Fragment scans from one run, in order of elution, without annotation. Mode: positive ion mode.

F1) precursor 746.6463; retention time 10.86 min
89.0588 [6] 133.0807 [5] 175.1301 [5] 226.9442 [5] 262.2492 [16] 263.2479 [7] 309.2784 [100] 310.2794 [28] 311.2897 [7] 313.1947 [5] 371.2344 [6] 380.2424 [4] 409.2603 [8] 438.2845 [6] 447.2867 [6] 467.3061 [7] 467.8058 [6] 496.3188 [5] 496.8247 [5] 525.8518 [6] 545.5090 [6] 546.5095 [5] 563.5135 [8] 679.4626 [5] 737.5036 [4] 744.5098 [5] 744.8463 [17] 746.6469 [7]

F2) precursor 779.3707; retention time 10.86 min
89.0545 [17] 106.0690 [12] 119.0491 [22] 133.0815 [62] 147.0439 [55] 163.0762 [53] 175.1382 [13] 177.1076 [34] 189.0926 [21] 207.1016 [54] 231.1380 [13] 251.1318 [100] 252.1292 [21] 296.1949 [11] 313.1584 [18] 337.0950 [12] 337.2021 [11] 339.1825 [20] 381.2269 [13] 383.2053 [15] 469.2893 [13] 513.3039 [34] 645.4361 [12] 775.5864 [20] 776.3903 [16] 776.6116 [16] 777.3926 [40] 777.5916 [27]

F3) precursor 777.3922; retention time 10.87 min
87.0372 [16] 119.0498 [14] 133.0849 [48] 135.0870 [16] 147.0426 [20] 163.0764 [53] 164.0768 [17] 167.0474 [20] 177.1065 [30] 207.1023 [72] 226.9516 [13] 239.1578 [14] 251.1290 [100] 277.1378 [13] 295.1543 [26] 323.2550 [14] 337.0991 [13] 357.1943 [15] 365.1281 [16] 383.1978 [23] 425.2518 [19] 465.3708 [14] 469.2893 [34] 630.4570 [13] 643.4272 [18] 773.5632 [31] 774.5818 [36] 775.5767 [33]

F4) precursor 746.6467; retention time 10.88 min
175.1290 [3] 244.1586 [3] 262.2502 [15] 263.2484 [5] 264.2563 [4] 280.2588 [2] 309.2764 [100] 310.2764 [14] 311.2796 [6] 337.0976 [4] 351.2322 [2] 371.2397 [2] 380.2396 [2] 409.2681 [2] 438.2802 [4] 447.2914 [2] 467.3057 [6] 467.7999 [2] 524.3373 [3] 525.3493 [3] 545.5121 [3] 563.5179 [3] 612.9081 [4] 621.4147 [4] 679.4438 [4] 743.5616 [2] 744.5708 [3] 744.8329 [9]

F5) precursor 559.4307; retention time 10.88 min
105.0656 [4] 149.0570 [3] 151.0713 [5] 151.1144 [3] 177.1682 [3] 186.0028 [2] 187.1400 [4] 195.1393 [3] 250.7976 [2] 261.1144 [7] 261.1464 [6] 275.1601 [100] 276.1618 [26] 277.1416 [2] 277.1719 [5] 279.1576 [2] 282.2779 [3] 301.1746 [3] 303.1844 [6] 304.2126 [2] 308.2790 [3] 317.1944 [3] 325.1937 [2] 340.2031 [2] 411.3544 [2] 488.9774 [2] 541.3872 [2] 559.4295 [17]

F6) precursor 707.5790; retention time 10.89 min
115.0739 [3] 133.0903 [3] 151.1063 [2] 158.9572 [3] 165.1119 [2] 211.1645 [3] 217.0748 [3] 227.1927 [2] 235.1317 [2] 283.2701 [2] 310.2827 [5] 311.2926 [8] 312.2921 [3] 365.1338 [100] 366.1338 [17] 367.1428 [4] 409.7697 [3] 411.3563 [3] 419.2328 [4] 427.2337 [3] 575.4089 [3] 643.4332 [7] 703.5284 [2] 704.4758 [4] 704.5347 [4] 705.4728 [4] 705.5231 [6] 707.5793 [51]

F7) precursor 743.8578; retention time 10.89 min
117.0865 [22] 157.1179 [16] 166.1233 [11] 175.1293 [22] 186.1215 [15] 233.1714 [27] 244.1650 [12] 262.2480 [46] 273.1864 [14] 302.2016 [15] 306.2034 [10] 309.2757 [92] 389.2536 [11] 447.2874 [12] 467.3086 [10] 496.3336 [13] 505.3377 [24] 544.5056 [70] 545.5151 [17] 546.5190 [12] 562.5200 [100] 563.3733 [14] 563.5243 [17] 621.4126 [16] 679.4581 [16] 724.5707 [77] 725.5750 [26] 737.5028 [16]

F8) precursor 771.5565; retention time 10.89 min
95.0807 [4] 107.1291 [4] 111.1112 [4] 113.0931 [4] 123.0824 [4] 147.1148 [4] 169.1298 [4] 255.2391 [5] 280.1594 [4] 311.2754 [4] 337.0990 [7] 373.1581 [4] 391.2113 [4] 395.3710 [5] 404.2740 [4] 418.3434 [5] 427.2887 [4] 429.3186 [4] 485.2893 [6] 557.4127 [4] 609.4032 [4] 744.8420 [4] 767.5534 [6] 767.6069 [24] 768.3268 [4] 768.6076 [22] 769.6140 [100] 771.5553 [90]

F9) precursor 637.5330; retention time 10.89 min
85.0635 [3] 95.0849 [3] 99.0776 [4] 127.0713 [3] 145.9852 [3] 167.0499 [3] 173.1304 [3] 197.1303 [3] 199.1666 [14] 207.1431 [3] 210.1086 [4] 213.1304 [3] 215.1880 [4] 223.1360 [3] 227.1925 [5] 296.1883 [3] 312.2061 [3] 312.2842 [3] 325.1954 [15] 328.1947 [3] 337.1026 [12] 338.1136 [4] 354.2451 [3] 495.3640 [4] 634.4678 [6] 635.4147 [4] 635.5262 [14] 637.5349 [100]

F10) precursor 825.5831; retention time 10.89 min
89.0563 [7] 109.0947 [18] 179.1028 [9] 201.0685 [7] 205.0378 [7] 306.1699 [8] 316.1470 [11] 325.2606 [7] 337.1026 [10] 341.1069 [7] 352.1767 [8] 363.1689 [8] 365.1306 [27] 374.1599 [18] 387.3089 [7] 411.3761 [7] 485.3133 [7] 545.3356 [8] 643.3743 [8] 653.4752 [14] 761.5877 [7] 764.5593 [26] 765.5412 [9] 765.5788 [14] 821.6457 [7] 822.5881 [9] 823.5709 [49] 825.5815 [100]

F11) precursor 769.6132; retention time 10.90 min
133.1076 [3] 177.1426 [3] 203.1760 [4] 221.1529 [3] 227.1995 [16] 228.1998 [5] 233.0689 [4] 255.2303 [14] 256.2300 [5] 262.2548 [3] 283.2589 [25] 284.2646 [12] 309.2742 [5] 337.0988 [7] 337.2384 [3] 437.3416 [3] 459.3842 [3] 485.3247 [3] 501.3412 [3] 625.4786 [3] 631.4780 [3] 672.4554 [3] 765.5604 [18] 765.6510 [5] 766.5771 [15] 767.5984 [58] 767.6922 [3] 769.6141 [100]

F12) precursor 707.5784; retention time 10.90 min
107.0788 [2] 127.1395 [3] 128.0696 [2] 185.1168 [2] 207.0977 [3] 227.1984 [6] 227.2319 [2] 239.1548 [3] 243.0953 [3] 243.1309 [2] 255.2247 [2] 295.1528 [2] 309.2534 [2] 309.2760 [6] 311.2937 [13] 312.2895 [3] 337.1089 [2] 365.1345 [100] 366.1364 [29] 367.1351 [5] 395.2548 [3] 466.7952 [2] 480.2432 [2] 647.4904 [3] 704.5129 [4] 705.4805 [3] 705.5289 [4] 707.5770 [58]

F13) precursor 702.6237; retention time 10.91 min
97.0964 [2] 133.0837 [4] 269.1787 [2] 309.2760 [100] 310.2780 [14] 311.2921 [9] 365.1355 [11] 417.2287 [3] 419.2417 [2] 467.3053 [2] 589.3701 [3] 699.5026 [3] 700.5089 [7] 702.6177 [4]

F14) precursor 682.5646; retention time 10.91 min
135.1122 [3] 179.1052 [2] 189.1643 [3] 200.1555 [3] 213.1644 [2] 261.1109 [3] 265.3304 [2] 337.1024 [59] 337.2572 [3] 338.1032 [14] 339.1099 [3] 346.2456 [2] 365.1335 [100] 366.1368 [48] 366.2402 [2] 367.1416 [6] 368.2792 [2] 383.4221 [2] 384.3273 [2] 391.2535 [2] 401.2245 [10] 402.2350 [2] 466.2877 [2] 644.4351 [3] 645.4562 [2] 679.5448 [11] 680.5525 [9] 682.5622 [59]

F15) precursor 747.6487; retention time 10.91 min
118.0895 [2] 121.0958 [2] 262.2504 [3] 263.2545 [5] 264.2599 [3] 309.2772 [100] 310.2817 [17] 311.3001 [2] 325.1959 [3] 371.2392 [3] 409.7671 [2] 438.2844 [3] 465.3663 [2] 525.8521 [2] 545.5127 [3] 546.5067 [2] 563.5214 [2] 565.5300 [3] 738.5027 [3] 743.5643 [2] 744.5273 [5] 744.8370 [9] 745.1767 [19] 745.5164 [14] 745.8558 [3] 747.6450 [3]

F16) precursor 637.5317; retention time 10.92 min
98.0986 [3] 105.0642 [3] 133.1141 [4] 139.0706 [3] 141.0897 [4] 147.1157 [5] 149.1284 [3] 155.0983 [7] 205.1557 [3] 209.1134 [7] 242.1244 [4] 251.1226 [3] 253.0785 [4] 281.1052 [4] 284.2656 [3] 309.2699 [3] 325.1994 [25] 326.2013 [4] 336.0793 [3] 337.1013 [14] 385.2373 [4] 401.3423 [4] 589.4671 [3] 593.3680 [3] 634.4202 [3] 635.4618 [9] 635.5156 [9] 637.5356 [100]

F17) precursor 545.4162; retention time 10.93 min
119.0832 [5] 121.0886 [5] 127.0708 [4] 147.1152 [6] 152.0928 [5] 161.1433 [5] 175.1169 [5] 199.1612 [10] 233.0720 [4] 233.1133 [100] 233.1999 [4] 234.1183 [17] 235.1227 [7] 259.1241 [4] 261.1467 [25] 262.1655 [4] 263.1618 [5] 273.1808 [3] 283.2628 [7] 319.2941 [4] 337.1012 [16] 337.2869 [3] 338.1047 [6] 417.3532 [5] 475.3733 [4] 543.3819 [7] 543.4164 [5] 545.4204 [54]

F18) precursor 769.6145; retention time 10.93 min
127.0706 [3] 131.0685 [4] 137.0922 [3] 197.1265 [3] 227.1970 [6] 255.2286 [8] 276.1893 [4] 283.2590 [24] 284.2635 [12] 291.2275 [3] 309.1397 [3] 319.1959 [3] 325.0865 [4] 337.0984 [3] 374.2136 [3] 401.2277 [3] 401.2798 [3] 487.2524 [3] 612.4158 [3] 670.4605 [3] 731.5197 [3] 765.5047 [5] 765.5665 [15] 766.5797 [17] 767.4549 [4] 767.5373 [8] 767.5999 [50] 769.6162 [100]

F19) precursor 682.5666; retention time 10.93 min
140.0778 [2] 180.1149 [2] 197.1165 [2] 199.1644 [2] 205.1618 [2] 217.1171 [2] 222.1518 [3] 231.0950 [2] 297.2247 [2] 309.2754 [2] 337.1033 [61] 338.1055 [11] 361.1855 [3] 365.1342 [100] 366.1375 [45] 367.1412 [8] 368.1452 [3] 399.2142 [2] 401.2262 [21] 401.2637 [4] 402.2292 [2] 403.2438 [6] 428.2020 [2] 441.3069 [2] 679.4517 [3] 679.5387 [17] 680.5476 [16] 682.5678 [54]

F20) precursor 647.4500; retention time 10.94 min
167.0665 [2] 211.0579 [2] 213.0725 [7] 283.2613 [8] 311.2834 [4] 333.1614 [4] 337.1035 [100] 338.1025 [3] 389.2271 [2] 535.3130 [4] 644.4823 [2] 645.4681 [8] 647.4459 [26]

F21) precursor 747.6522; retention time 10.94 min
149.1280 [5] 155.1543 [2] 175.1134 [2] 207.0973 [2] 227.1987 [4] 251.0850 [4] 262.2472 [7] 263.2596 [3] 265.2572 [3] 309.2765 [100] 310.2799 [27] 311.2887 [9] 319.2077 [2] 325.2025 [2] 337.1073 [3] 353.3030 [2] 381.2499 [2] 441.3471 [3] 466.3983 [3] 466.8087 [2] 496.8347 [2] 563.5256 [2] 744.5437 [6] 744.8457 [9] 745.1722 [20] 745.5148 [18] 745.5778 [5] 745.8438 [10]

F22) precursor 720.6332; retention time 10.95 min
177.1118 [3] 183.2046 [2] 255.2307 [2] 256.2320 [2] 283.2602 [100] 284.2635 [19] 285.2706 [3] 307.2607 [17] 308.2645 [4] 718.5984 [3] 720.6359 [4]

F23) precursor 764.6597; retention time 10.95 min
135.1118 [2] 227.1964 [7] 255.2273 [2] 283.2599 [100] 284.2660 [20] 285.2690 [3] 307.2620 [24] 308.2672 [6] 323.2556 [4] 352.2182 [2] 629.4490 [4] 761.5453 [5] 761.6237 [2] 762.6184 [2] 764.6619 [15]

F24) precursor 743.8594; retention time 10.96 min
117.0864 [41] 157.1192 [33] 175.1295 [44] 186.1166 [11] 233.1715 [43] 244.1637 [12] 262.2491 [24] 269.0993 [32] 291.2109 [21] 309.2779 [100] 389.2527 [26] 447.2933 [36] 496.3248 [12] 505.3322 [21] 532.5071 [12] 544.5078 [42] 545.5066 [17] 562.5168 [61] 563.3761 [20] 563.5222 [32] 621.4183 [26] 622.4268 [12] 679.4568 [22] 724.5708 [52] 725.5714 [30] 737.5267 [20] 740.5662 [11] 741.5676 [23]

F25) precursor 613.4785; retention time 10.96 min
137.0950 [7] 150.1376 [4] 157.0812 [3] 164.0776 [4] 167.1123 [3] 177.0871 [3] 179.1824 [4] 233.0727 [3] 277.2178 [3] 279.1882 [3] 325.1172 [4] 327.1530 [3] 327.1932 [13] 328.1985 [6] 329.2062 [100] 329.8901 [3] 330.2130 [17] 331.2217 [4] 359.2135 [3] 411.3559 [6] 412.3787 [4] 564.3745 [3] 609.7484 [5] 610.0758 [3] 610.4026 [4] 611.4168 [3] 611.4689 [24] 613.4753 [14]

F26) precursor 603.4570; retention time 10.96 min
95.0803 [3] 115.0729 [3] 119.0445 [3] 123.1139 [3] 133.0961 [3] 166.0621 [2] 171.0663 [2] 215.1728 [2] 243.1701 [5] 261.1077 [5] 287.1599 [2] 289.1729 [2] 295.2592 [3] 297.2187 [3] 311.2972 [3] 317.1693 [34] 318.1696 [4] 319.1855 [100] 320.1887 [12] 365.0492 [3] 365.1364 [18] 366.1388 [3] 397.3812 [3] 563.3871 [5] 584.7134 [2] 601.4474 [26] 601.5273 [3] 603.4604 [23]

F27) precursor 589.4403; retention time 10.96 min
109.0667 [3] 125.0952 [4] 151.1045 [4] 152.0953 [4] 185.1186 [3] 199.1672 [3] 201.1612 [4] 203.1436 [5] 211.0208 [3] 217.1308 [4] 249.1846 [3] 279.1458 [4] 283.2598 [6] 301.1789 [5] 303.1881 [7] 305.1707 [100] 306.1765 [11] 307.1871 [5] 319.1831 [5] 333.2100 [4] 337.1030 [3] 347.2174 [6] 353.2701 [3] 365.1419 [3] 386.3023 [5] 587.4521 [10] 587.5500 [6] 589.4419 [31]

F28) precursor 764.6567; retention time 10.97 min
89.0555 [3] 109.0951 [2] 133.0781 [4] 227.1880 [4] 233.0752 [3] 271.2395 [3] 283.2596 [100] 284.2621 [30] 285.2730 [5] 307.2588 [40] 308.2668 [11] 309.2756 [6] 327.2935 [2] 337.1100 [2] 351.2976 [3] 359.2317 [2] 376.2565 [2] 422.3482 [2] 481.3821 [2] 584.4952 [2] 629.4578 [7] 630.4606 [2] 761.5624 [4] 762.6018 [3] 764.6494 [8]

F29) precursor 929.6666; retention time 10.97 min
99.0779 [18] 117.0874 [63] 118.0879 [17] 157.1216 [39] 175.1300 [46] 186.1199 [17] 215.1422 [50] 233.1731 [43] 235.1586 [47] 244.1609 [18] 273.1783 [18] 302.2033 [17] 328.7507 [26] 389.2750 [21] 563.3771 [23] 563.8801 [17] 564.3811 [17] 621.4237 [22] 622.4305 [17] 677.4464 [22] 679.4842 [19] 737.4943 [18] 795.5359 [31] 925.6357 [18] 926.6879 [32] 927.1780 [24] 927.7042 [32] 929.6616 [100]

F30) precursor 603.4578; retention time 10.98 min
115.0692 [5] 158.1197 [2] 175.1086 [2] 209.1190 [2] 211.0930 [3] 261.1076 [5] 262.1052 [3] 281.2446 [2] 317.1693 [10] 318.1726 [3] 319.1865 [100] 320.1871 [18] 320.2293 [3] 362.2500 [2] 365.1375 [12] 372.2526 [2] 412.3608 [2] 413.3712 [3] 443.3508 [3] 563.3663 [2] 601.4392 [8] 603.4587 [31]

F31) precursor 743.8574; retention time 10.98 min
117.0870 [39] 157.1182 [36] 175.1295 [41] 215.1449 [21] 233.1700 [71] 251.0867 [14] 262.2510 [36] 269.1052 [13] 280.2604 [14] 309.2752 [100] 331.2203 [12] 438.2809 [13] 447.2928 [34] 467.3132 [13] 467.8095 [14] 505.3318 [27] 506.3402 [13] 544.5052 [52] 545.5150 [13] 562.5177 [49] 563.3758 [24] 563.5172 [16] 621.4136 [22] 679.4625 [23] 724.5711 [50] 725.5645 [18] 737.4985 [23] 741.5706 [25]

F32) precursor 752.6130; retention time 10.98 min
83.0808 [8] 89.0583 [6] 93.0671 [8] 101.1113 [6] 117.1150 [8] 125.0953 [6] 133.0798 [12] 161.1150 [7] 217.1532 [7] 221.1385 [6] 226.9452 [7] 227.1222 [6] 227.1969 [94] 228.0902 [6] 228.2065 [26] 309.2732 [7] 310.2822 [9] 311.2859 [20] 346.2881 [7] 411.3627 [18] 469.2928 [9] 469.3399 [7] 748.5136 [24] 749.5190 [15] 749.5823 [10] 749.6396 [7] 750.5891 [9] 752.6102 [100]

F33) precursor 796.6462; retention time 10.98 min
109.1015 [4] 117.0860 [6] 157.1190 [6] 173.1136 [4] 175.1290 [8] 227.1344 [5] 227.1968 [100] 228.1999 [31] 229.2051 [7] 263.2533 [4] 283.2636 [5] 291.2172 [8] 291.2498 [4] 311.1772 [4] 320.2430 [4] 331.2345 [4] 447.2920 [7] 465.3362 [6] 481.3605 [5] 483.3781 [6] 487.3616 [4] 511.4442 [4] 563.3829 [7] 618.5850 [4] 657.5078 [4] 679.4653 [4] 793.5465 [5] 796.6390 [41]

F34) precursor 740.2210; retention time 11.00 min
115.0737 [24] 117.0877 [73] 157.1183 [53] 175.1291 [100] 186.1195 [27] 215.1392 [23] 233.1709 [78] 244.1646 [35] 262.2569 [19] 269.1003 [47] 273.1836 [20] 291.2184 [34] 308.1474 [31] 349.2572 [26] 389.2476 [17] 425.3162 [21] 438.2830 [19] 447.2925 [35] 467.3045 [22] 505.3358 [48] 544.5034 [31] 562.5201 [37] 563.3792 [47] 621.4125 [26] 679.4582 [37] 724.5800 [37] 737.4977 [46] 738.5082 [17]

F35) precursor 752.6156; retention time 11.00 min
117.0838 [15] 125.0933 [6] 133.0820 [10] 165.0995 [7] 207.1568 [7] 209.1112 [5] 227.1377 [5] 227.1976 [100] 228.1979 [13] 271.2642 [9] 301.1970 [6] 309.2749 [13] 310.2878 [12] 311.2889 [9] 312.3037 [5] 343.2184 [5] 400.2486 [6] 440.2584 [5] 447.2901 [5] 454.9753 [6] 501.8093 [6] 686.4483 [6] 749.5252 [20] 749.5843 [9] 749.6550 [6] 750.5154 [8] 750.5836 [9] 752.6082 [90]

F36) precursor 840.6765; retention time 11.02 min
117.0853 [10] 123.1215 [3] 186.1239 [5] 191.1005 [4] 211.1278 [4] 227.1973 [100] 228.2034 [11] 228.2377 [4] 271.2212 [5] 283.2578 [11] 284.2712 [4] 291.2182 [3] 315.2508 [4] 329.2548 [4] 359.2805 [3] 409.2634 [5] 496.3242 [7] 563.3801 [6] 621.4119 [4] 641.4313 [7] 665.6186 [4] 737.4999 [4] 796.6032 [4] 836.6162 [4] 837.6174 [6] 838.5827 [5] 838.6677 [4] 840.6737 [25]

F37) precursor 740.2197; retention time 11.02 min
115.0724 [29] 117.0877 [75] 157.1198 [42] 166.1271 [21] 175.1291 [87] 186.1204 [30] 215.1430 [16] 215.1635 [26] 233.1724 [100] 244.1637 [17] 251.1833 [25] 269.1000 [49] 291.2166 [22] 292.2187 [17] 389.2493 [37] 429.2785 [26] 438.2838 [31] 447.2906 [21] 496.3315 [25] 505.3345 [41] 562.5219 [26] 563.3688 [22] 564.3770 [17] 621.4183 [29] 679.4583 [34] 724.5721 [16] 737.5013 [33] 737.6206 [16]

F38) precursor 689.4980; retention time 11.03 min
123.0391 [7] 152.1100 [7] 161.1198 [8] 165.0909 [7] 191.0964 [7] 193.1150 [7] 209.1122 [8] 282.7050 [7] 283.2631 [7] 307.2576 [11] 309.2746 [18] 333.1703 [7] 345.2358 [8] 367.2213 [7] 377.2234 [7] 403.2502 [10] 404.2421 [8] 405.2143 [14] 405.2669 [12] 487.2702 [7] 493.3376 [6] 505.3347 [15] 517.3853 [19] 661.9636 [7] 686.4900 [11] 686.5331 [9] 687.5138 [22] 689.4938 [100]

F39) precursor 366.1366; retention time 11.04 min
109.0952 [100] 134.0648 [96] 157.1182 [84] 179.1050 [86] 232.0446 [69]

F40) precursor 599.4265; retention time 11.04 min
93.0637 [7] 99.0406 [7] 107.0803 [9] 149.1220 [8] 151.1064 [23] 159.0761 [9] 179.1004 [14] 191.0228 [6] 193.1075 [8] 201.0824 [7] 205.0809 [8] 243.1744 [7] 261.1803 [13] 279.1893 [10] 289.1746 [6] 315.1512 [13] 317.1661 [20] 317.2042 [8] 318.1749 [6] 319.1854 [100] 365.1364 [12] 411.3565 [7] 443.3488 [92] 444.3489 [38] 485.3564 [15] 486.3671 [6] 597.4524 [8] 599.4266 [24]

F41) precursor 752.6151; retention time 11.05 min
54.0465 [3] 113.1266 [3] 115.0708 [3] 117.0861 [4] 123.1122 [3] 133.0858 [2] 163.0679 [2] 199.1414 [2] 227.1972 [100] 227.2429 [3] 228.2029 [4] 229.2036 [2] 267.1586 [5] 283.2658 [3] 310.2731 [4] 311.2964 [3] 358.2719 [2] 365.1281 [3] 411.3663 [3] 469.3085 [6] 499.3352 [2] 700.4948 [2] 748.5681 [4] 749.5029 [7] 749.5588 [2] 749.6263 [3] 750.5172 [3] 750.6251 [3]

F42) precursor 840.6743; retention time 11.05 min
117.0924 [6] 175.1284 [8] 215.1404 [7] 227.1972 [100] 227.2329 [7] 228.2027 [16] 271.2280 [6] 272.2623 [7] 283.2582 [8] 346.1674 [6] 365.1250 [5] 409.7659 [6] 447.2925 [5] 467.3063 [5] 554.8831 [6] 563.3647 [5] 583.8997 [5] 641.4292 [7] 664.6182 [7] 682.6397 [5] 706.5261 [5] 737.4844 [6] 795.5584 [7] 796.5438 [6] 837.6185 [10] 838.0790 [6] 838.5731 [10] 840.6682 [37]

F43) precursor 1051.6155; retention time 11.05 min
215.1758 [3] 216.9165 [3] 220.0862 [2] 233.1717 [2] 241.1862 [2] 382.2841 [2] 452.6518 [3] 466.8275 [2] 472.0389 [2] 509.0778 [5] 510.0971 [4] 511.0931 [3] 527.0995 [3] 565.1357 [4] 584.1666 [4] 588.3542 [2] 593.3907 [2] 640.2338 [3] 641.2204 [3] 654.3533 [2] 696.2991 [3] 716.5222 [2] 717.0270 [3] 815.6534 [3] 828.4413 [3] 1048.6670 [3] 1049.5919 [19] 1051.6177 [100]

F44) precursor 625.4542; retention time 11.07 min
115.0715 [18] 117.0874 [67] 157.1174 [41] 175.1289 [100] 186.1204 [26] 233.1711 [31] 279.1942 [17] 291.2147 [25] 313.1929 [24] 349.2589 [17] 380.2437 [22] 389.2503 [69] 425.3155 [17] 429.2837 [18] 438.2867 [16] 447.2882 [88] 467.3087 [39] 496.3290 [16] 503.3090 [19] 505.3338 [59] 506.3329 [17] 561.3642 [25] 563.3777 [50] 564.3826 [20] 619.3970 [16] 621.4185 [72] 622.4203 [20] 623.4811 [31]

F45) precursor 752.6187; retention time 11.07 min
83.0816 [2] 109.0976 [3] 133.0831 [6] 177.1082 [3] 185.1128 [3] 187.1243 [3] 227.1978 [100] 227.2399 [6] 228.2003 [23] 272.2249 [3] 283.2559 [4] 289.1351 [2] 310.2780 [5] 311.2904 [7] 337.1016 [4] 365.1319 [4] 395.3711 [3] 407.3627 [3] 408.2944 [3] 469.2907 [6] 469.3399 [3] 735.4780 [3] 748.5854 [4] 749.4968 [5] 749.5611 [2] 749.6509 [2] 750.5220 [3] 752.6147 [49]

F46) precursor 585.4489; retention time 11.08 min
107.0793 [3] 129.0508 [3] 141.0870 [3] 143.0820 [3] 145.0951 [3] 159.1111 [3] 193.1488 [3] 206.1573 [3] 207.2032 [3] 243.1848 [3] 246.1830 [3] 251.1554 [3] 271.1451 [3] 283.2591 [7] 299.1523 [5] 300.3025 [3] 301.1747 [100] 301.2271 [5] 302.1843 [18] 302.2267 [4] 303.1565 [6] 303.1855 [6] 305.1643 [5] 350.9456 [4] 518.4257 [3] 582.4740 [4] 583.4338 [8] 585.4448 [28]

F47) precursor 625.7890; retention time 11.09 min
108.0803 [26] 115.0729 [18] 117.0879 [30] 157.0983 [16] 157.1195 [31] 175.1297 [65] 186.1196 [32] 215.1419 [21] 233.1710 [73] 244.1639 [16] 255.1530 [16] 291.2114 [27] 313.1968 [17] 331.2076 [17] 380.2373 [28] 389.2500 [57] 445.2789 [18] 447.2912 [79] 503.3213 [18] 505.3308 [100] 561.3596 [16] 563.3738 [49] 564.3745 [15] 565.3785 [17] 621.4192 [73] 622.4222 [19] 623.4649 [36] 623.5217 [16]

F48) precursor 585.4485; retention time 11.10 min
131.0691 [4] 145.0990 [4] 149.1285 [4] 177.1301 [4] 215.1781 [6] 221.1396 [5] 226.9427 [5] 239.1575 [5] 264.1829 [5] 277.1364 [4] 284.2635 [7] 285.1381 [4] 285.2721 [6] 291.1036 [4] 299.1595 [13] 300.1607 [5] 301.1767 [100] 301.2587 [5] 302.1827 [33] 303.1829 [11] 329.2029 [6] 333.2108 [5] 337.0941 [6] 544.3361 [4] 582.4733 [6] 583.4597 [4] 583.7576 [4] 585.4498 [37]

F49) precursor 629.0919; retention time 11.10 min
108.0816 [10] 117.0860 [20] 157.1200 [10] 175.1316 [33] 186.1227 [17] 215.1398 [16] 283.2617 [86] 284.2653 [10] 291.2139 [14] 307.2644 [16] 313.1961 [23] 389.2486 [42] 390.2553 [14] 409.2666 [16] 438.2877 [15] 438.7837 [18] 447.2950 [52] 448.2954 [26] 467.3116 [20] 495.3242 [10] 505.3349 [28] 506.3353 [16] 563.3751 [36] 564.3809 [16] 621.4200 [33] 622.4212 [16] 627.4683 [15] 629.0925 [100]

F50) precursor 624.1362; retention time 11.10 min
115.0718 [39] 117.0869 [100] 157.1193 [26] 175.1306 [54] 186.1202 [41] 211.0911 [21] 215.1409 [20] 233.1727 [62] 244.1645 [17] 273.1842 [15] 291.2182 [23] 313.1969 [13] 331.2112 [15] 351.2230 [18] 367.2640 [21] 371.2341 [19] 389.2491 [84] 400.2604 [15] 409.2693 [18] 447.2915 [60] 467.3053 [28] 503.3182 [15] 505.3321 [54] 506.3377 [14] 561.3569 [15] 563.3782 [69] 564.3833 [14] 621.4205 [41]

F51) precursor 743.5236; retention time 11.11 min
115.0729 [22] 117.0866 [67] 157.1158 [39] 175.1300 [84] 186.1202 [31] 215.1404 [24] 233.1726 [100] 235.1606 [21] 273.1824 [34] 291.2183 [23] 308.1447 [19] 309.2748 [84] 389.2510 [33] 438.2900 [34] 447.2966 [56] 448.2953 [24] 467.3019 [31] 467.8096 [28] 505.3305 [38] 563.3782 [52] 621.4149 [33] 622.4221 [20] 679.4569 [47] 680.4587 [28] 737.4988 [34] 738.5086 [26] 741.5746 [30] 743.5198 [23]

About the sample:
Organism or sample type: Homo sapiens
Instrument: maXis
Study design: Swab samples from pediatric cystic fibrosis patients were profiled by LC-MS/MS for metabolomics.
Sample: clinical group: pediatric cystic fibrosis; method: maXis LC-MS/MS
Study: Pediatric CF samples
